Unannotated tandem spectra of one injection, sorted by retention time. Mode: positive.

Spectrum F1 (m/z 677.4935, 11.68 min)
strong (>30%): 677.498
medium (5-30%): 110.105 161.061 163.113 171.067 184.081 187.052 188.059 207.101 233.080 236.246 237.073 251.088 253.832 264.265 268.105 279.086 313.269 372.187 376.221 426.072 505.273 561.328 655.530 670.331 674.457 674.534 675.536
weak (<5%): 135.117 195.105 252.135 404.230 405.231 506.276 621.295 675.447

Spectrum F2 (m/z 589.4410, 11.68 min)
strong (>30%): 589.442
medium (5-30%): 124.005 134.098 153.131 186.085 188.050 214.151 219.096 223.200 250.127 261.085 292.234 334.257 377.198 570.477 576.889 586.336 586.430 587.427
weak (<5%): 133.098 156.076 243.125 352.250 413.255 478.239 530.213 552.469

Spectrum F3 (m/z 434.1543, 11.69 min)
strong (>30%): 189.933 432.158 434.156
medium (5-30%): 91.058 110.005 119.013 136.114 188.054 191.929 249.946 251.952 292.210 374.205 385.718 385.837 413.372 432.311 432.341

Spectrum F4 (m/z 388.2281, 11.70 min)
strong (>30%): 388.229
weak (<5%): 105.069 149.022 285.135 314.850 359.337

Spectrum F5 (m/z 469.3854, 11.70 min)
strong (>30%): 469.387
medium (5-30%): 356.149 400.138 428.167 430.163 430.208 431.164 466.295 467.329
weak (<5%): 188.053 292.258 302.177 314.187 344.013 344.208 357.149 358.143 402.138 429.174 451.356 464.208 466.228 466.339 467.415

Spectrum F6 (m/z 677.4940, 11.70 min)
strong (>30%): 677.493
medium (5-30%): 279.087 617.404 620.302 675.453
weak (<5%): 74.974 148.083 179.087 180.092 185.018 186.091 207.101 233.083 239.097 261.076 261.146 280.088 281.100 309.126 422.233 434.263 460.209 492.255 577.526 647.823 658.651 659.644 674.390 674.480 674.558 675.554

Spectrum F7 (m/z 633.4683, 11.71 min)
strong (>30%): 633.469
medium (5-30%): 103.057 267.152 353.204 426.664 507.335 615.471
weak (<5%): 94.073 153.058 175.135 188.057 219.100 222.096 252.146 269.168 269.206 277.115 408.171 413.376 465.340 485.348 488.490 494.332 577.457 613.413 630.325 630.410 630.907 631.441 631.497

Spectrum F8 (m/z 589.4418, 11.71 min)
strong (>30%): 589.444
medium (5-30%): 128.057 134.096 213.055 334.247 425.166 515.604 574.441 586.429 587.430
weak (<5%): 145.096 252.132 362.194 367.130 570.465 571.474

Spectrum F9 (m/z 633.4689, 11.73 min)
strong (>30%): 633.468
medium (5-30%): 171.059 243.124 297.041 381.277 428.157 577.457 631.435
weak (<5%): 134.092 184.110 313.277 320.195 345.237 359.212 578.461

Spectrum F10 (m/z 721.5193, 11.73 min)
strong (>30%): 721.520
medium (5-30%): 105.069 127.038 185.082 203.093 307.197 366.243 370.289 663.489
weak (<5%): 309.131 313.270 320.210 352.226 355.259 355.292 361.261 368.240 372.187 388.234 427.297 493.316 542.506 570.486 612.428 613.436 659.439 664.503 699.451 717.576 718.473 719.500

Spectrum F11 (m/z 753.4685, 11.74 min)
strong (>30%): 388.232 389.233
medium (5-30%): 390.229
weak (<5%): 388.876 753.466

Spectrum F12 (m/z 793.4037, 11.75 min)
strong (>30%): 428.168 430.166 434.270 793.404
medium (5-30%): 400.136 425.359 426.361 429.171 431.167
weak (<5%): 401.142 402.141 427.369

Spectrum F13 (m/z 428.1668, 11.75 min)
strong (>30%): 388.228 389.232 425.359 426.361
medium (5-30%): 95.087 107.089 133.114 137.131 147.111 149.103 149.134 159.118 160.097 163.158 171.114 173.127 175.113 177.160 185.133 189.131 201.126 229.163 346.266 356.144 383.334 390.227 393.352 411.355 428.170

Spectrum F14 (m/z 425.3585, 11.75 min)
strong (>30%): 388.230 425.360
medium (5-30%): 107.083 119.086 121.064 147.115 173.133 191.105 253.194 389.223 411.362

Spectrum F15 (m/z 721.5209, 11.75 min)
strong (>30%): 721.520
medium (5-30%): 188.062 320.204 352.228 352.285 354.240 355.271 388.223 389.237 718.469 719.286 719.479
weak (<5%): 123.116 366.249 367.256 719.546

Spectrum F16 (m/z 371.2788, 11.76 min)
strong (>30%): 368.246 369.248 371.281
medium (5-30%): 154.012 155.018 168.028 296.239 321.208 322.204 323.203 324.212
weak (<5%): 105.000 115.996 133.030 142.014 152.018 156.025 167.029 196.058 210.075 305.196 320.205

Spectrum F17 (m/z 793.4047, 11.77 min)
strong (>30%): 428.168 430.167 434.270 793.402
medium (5-30%): 400.137 402.134 425.359 426.363 429.172 431.169
weak (<5%): 356.145 432.164

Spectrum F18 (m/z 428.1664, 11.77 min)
strong (>30%): 388.226 389.232 425.358
medium (5-30%): 95.084 112.027 123.121 135.116 145.100 147.084 147.119 147.992 157.101 159.117 161.092 161.131 163.151 171.121 175.108 179.106 183.111 189.128 191.140 201.130 356.154 369.314 390.227 411.361 426.364 428.170

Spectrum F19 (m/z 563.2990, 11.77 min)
strong (>30%): 563.302
medium (5-30%): 433.201 435.253 436.251 447.215 535.299 536.291
weak (<5%): 144.060 262.263 300.166 367.258 405.214 407.201 420.231 434.236 441.323 448.226 448.295 461.230 461.267 462.243 468.286 489.253 506.231 507.268 518.257 532.246 533.243 534.253 537.311 561.401 561.566

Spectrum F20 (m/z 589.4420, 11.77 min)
strong (>30%): 589.439
medium (5-30%): 131.087 219.103 389.248 503.243 549.301 565.282 574.517 586.430 587.429 587.664
weak (<5%): 138.089 177.088 199.096 229.143 285.128 388.232 422.225 447.273 463.299 505.207 521.284 563.267 569.316

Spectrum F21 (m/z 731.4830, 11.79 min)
strong (>30%): 320.205 366.247
medium (5-30%): 321.208 367.250 368.247
weak (<5%): 322.203 370.277

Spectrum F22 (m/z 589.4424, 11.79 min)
strong (>30%): 503.244 589.443
medium (5-30%): 156.074 422.242 488.219 504.246 549.287 550.288 565.269
weak (<5%): 114.097 147.117 154.070 199.096 219.094 374.217 388.215 406.315 420.231 421.237 433.221 461.238 463.163 463.301 469.353 475.240 479.268 481.267 492.231 492.258 501.220 521.263 547.262 550.471 570.303 586.431 587.430

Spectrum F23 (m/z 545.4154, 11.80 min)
strong (>30%): 545.418
medium (5-30%): 171.116 173.107 293.134 347.177 418.276
weak (<5%): 352.245 388.226 390.227 419.269 543.402

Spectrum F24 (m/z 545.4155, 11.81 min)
strong (>30%): 545.416
medium (5-30%): 142.060 171.059 188.051 419.283
weak (<5%): 134.095 202.102 219.092 293.140 320.153 333.169 389.225 413.323 420.273 459.307 506.258 527.515 543.380 543.485

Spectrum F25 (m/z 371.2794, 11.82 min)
strong (>30%): 296.242 322.206 323.203 368.246 369.247 371.280
medium (5-30%): 95.086 105.003 109.099 121.102 126.016 133.031 135.880 142.013 143.010 153.023 154.016 164.113 166.067 168.034 180.168 182.060 192.970 194.198 196.061 197.068 211.080 297.248 298.242 302.196 321.215 325.188 342.246 367.250 368.420 369.307

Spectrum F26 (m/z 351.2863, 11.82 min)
strong (>30%): 351.288
medium (5-30%): 175.831 320.202 349.178
weak (<5%): 152.019 166.036 236.111 289.951 302.188 321.206

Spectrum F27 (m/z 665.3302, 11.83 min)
strong (>30%): 559.266 665.337
medium (5-30%): 131.082 140.058 187.090 258.179 297.125 301.141 352.191 373.234 388.229 459.217 473.234 474.225 485.234 487.252 503.250 513.227 514.242 549.288 560.273 577.285 582.397 587.266 588.264 589.262 619.288 620.289 661.477 662.421 662.500 663.407 663.460
weak (<5%): 629.499 661.796 662.354

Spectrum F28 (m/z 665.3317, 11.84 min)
strong (>30%): 559.269 560.274 665.332
medium (5-30%): 147.069 412.224 459.214 459.262 473.232 486.201 496.254 500.231 549.281 561.275 587.267 588.269 619.290 620.297 662.456 663.451
weak (<5%): 135.143 137.134 146.123 159.135 163.075 239.101 251.108 359.028 418.288 474.245 485.237 487.205 495.243 514.234 532.221 577.279 591.827

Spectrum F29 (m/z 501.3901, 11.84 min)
strong (>30%): 501.390
medium (5-30%): 320.205 372.237 382.291 396.299 461.177 498.167 498.336 499.363
weak (<5%): 188.058 218.089 263.060 375.249 457.334

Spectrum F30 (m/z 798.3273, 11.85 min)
strong (>30%): 434.273 435.270
medium (5-30%): 72.978 134.099 165.134 166.034 184.075 203.069 204.077 219.091 242.098 261.188 266.285 303.105 378.123 388.224 389.226 390.231 430.167 432.340 433.322 436.269 476.263 477.270 512.240 529.177 544.266 545.265 546.261 762.352 763.346 764.350 766.360 795.482 796.561 798.324

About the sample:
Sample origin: Cyanobacteria
MS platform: maXis
Preparation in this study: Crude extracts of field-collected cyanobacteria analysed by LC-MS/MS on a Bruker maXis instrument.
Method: maXis LC-MS/MS
Material: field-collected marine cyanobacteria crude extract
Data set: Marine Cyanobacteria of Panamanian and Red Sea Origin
